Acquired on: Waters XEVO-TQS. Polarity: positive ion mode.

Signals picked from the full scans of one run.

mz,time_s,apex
218.717,336,3.4e6
115.733,336,3.4e6
117.525,336,3.4e6
127.766,336,3.4e6
144.600,336,3.1e6
199.004,337,3.5e6
115.989,337,3.4e6
104.084,337,3.3e6
59.345,337,3.1e6
99.988,337,2.7e6
227.166,338,3.6e6
101.972,338,3.2e6
87.379,338,3.0e6
162.265,339,3.1e6
102.164,339,2.5e6
84.947,339,2.4e6
226.782,340,3.5e6
161.369,340,3.5e6
145.112,340,3.4e6
117.653,340,3.2e6
100.052,341,2.8e6
193.820,342,3.6e6
198.940,342,3.0e6
61.265,342,2.9e6
88.019,342,2.8e6
149.272,343,3.3e6
172.954,343,3.0e6
104.020,343,2.9e6
226.974,343,2.9e6
110.485,344,3.8e6
58.449,344,3.6e6
144.536,344,3.0e6
149.912,345,3.7e6
88.083,345,3.5e6
218.782,346,3.3e6
100.116,346,3.2e6
193.691,346,2.4e6
127.638,347,3.9e6
87.955,347,3.0e6
103.828,347,3.0e6
183.387,347,2.8e6
124.054,348,3.9e6
283.107,348,3.6e6
143.127,348,3.4e6
130.134,348,3.4e6
143.703,348,3.2e6
127.574,348,2.9e6
149.720,349,3.8e6
115.925,349,3.8e6
144.728,349,3.6e6
124.118,349,3.4e6
143.960,349,3.0e6
160.409,350,3.4e6
133.975,350,3.3e6
123.990,350,3.1e6
143.896,350,3.0e6
98.068,351,3.9e6
193.755,351,3.5e6
103.892,351,3.3e6
283.171,351,2.9e6
74.322,351,2.9e6
99.284,352,3.4e6
145.112,352,3.2e6
118.806,352,3.0e6
115.797,352,3.0e6
142.487,352,2.8e6
115.861,353,3.2e6
111.317,353,3.2e6
227.294,353,3.1e6
87.827,353,2.7e6
227.230,354,2.9e6
219.166,354,2.7e6
193.628,354,2.7e6
199.068,355,3.7e6
219.038,355,3.6e6
133.591,355,3.1e6
159.705,355,2.9e6
134.935,355,2.8e6
200.220,356,3.8e6
218.525,356,3.0e6
121.366,357,2.7e6
123.862,358,3.7e6
143.832,358,3.4e6
143.191,358,3.1e6
112.981,358,2.7e6
193.820,359,3.8e6
159.769,360,3.3e6
123.606,360,3.1e6
218.974,360,3.1e6
193.948,360,2.9e6
102.036,360,2.6e6
198.940,361,3.2e6
130.006,362,3.8e6
144.920,362,3.5e6
140.887,362,3.0e6
226.846,363,3.9e6
115.989,363,3.5e6
282.531,363,3.4e6
283.171,364,3.8e6
162.393,364,3.7e6
282.723,364,3.3e6
56.080,364,2.9e6
144.088,364,2.8e6
149.720,365,3.4e6
99.860,365,3.3e6
133.719,365,3.0e6
301.220,366,3.9e6
282.595,366,3.8e6
144.856,366,3.7e6
104.020,366,3.0e6
162.265,366,2.7e6
164.249,367,3.9e6
116.181,367,3.6e6
140.375,367,3.4e6
149.592,367,2.8e6
101.652,367,2.6e6
128.278,368,3.5e6
140.695,368,3.3e6
190.747,368,3.3e6
117.653,368,3.2e6
110.485,369,3.9e6
116.053,369,3.5e6
127.894,369,3.3e6
148.376,369,3.3e6
88.083,369,3.2e6
88.211,369,2.9e6
119.190,369,2.8e6
144.472,369,2.6e6
227.294,369,2.5e6
172.826,369,2.4e6
98.132,370,4.0e6
199.452,370,3.8e6
60.497,370,3.6e6
218.846,370,3.4e6
118.229,370,3.3e6
97.620,370,3.1e6
219.102,370,2.9e6
218.717,370,2.5e6
183.451,371,4.0e6
218.910,371,3.6e6
115.669,371,3.4e6
133.847,371,2.7e6
97.684,372,3.6e6
117.525,373,2.8e6
88.147,374,2.5e6
159.257,375,3.8e6
143.896,375,3.2e6
96.340,375,3.0e6
142.487,375,2.7e6
87.379,376,3.3e6
84.883,376,2.9e6
103.956,376,2.8e6
218.654,376,2.7e6
164.377,377,3.9e6
198.812,377,3.1e6
134.167,377,2.6e6
200.220,378,3.7e6
199.388,378,3.4e6
123.606,378,3.2e6
148.376,379,3.4e6
218.590,379,3.1e6
141.015,379,2.9e6
218.717,380,3.6e6
99.284,380,3.3e6
144.856,380,3.3e6
133.975,380,3.0e6
140.759,380,2.2e6
116.117,381,3.7e6
227.166,381,3.4e6
133.591,382,3.0e6
183.387,382,2.8e6
124.054,383,3.9e6
150.040,383,3.5e6
87.763,383,3.2e6
115.605,383,3.0e6
97.748,384,3.8e6
127.638,384,3.6e6
115.797,384,3.3e6
116.053,384,2.9e6
133.719,384,2.9e6
160.409,385,3.8e6
88.211,385,3.3e6
282.979,386,3.9e6
108.629,387,3.9e6
300.388,387,3.9e6
118.806,387,3.8e6
88.083,387,3.7e6
133.911,387,3.4e6
123.862,387,3.3e6
194.012,387,3.3e6
104.084,387,3.2e6
108.693,388,3.9e6
190.811,388,3.1e6
143.768,388,2.7e6
149.912,389,3.2e6
84.755,389,2.4e6
60.497,390,3.9e6
108.565,390,3.9e6
58.449,390,3.6e6
142.551,390,3.2e6
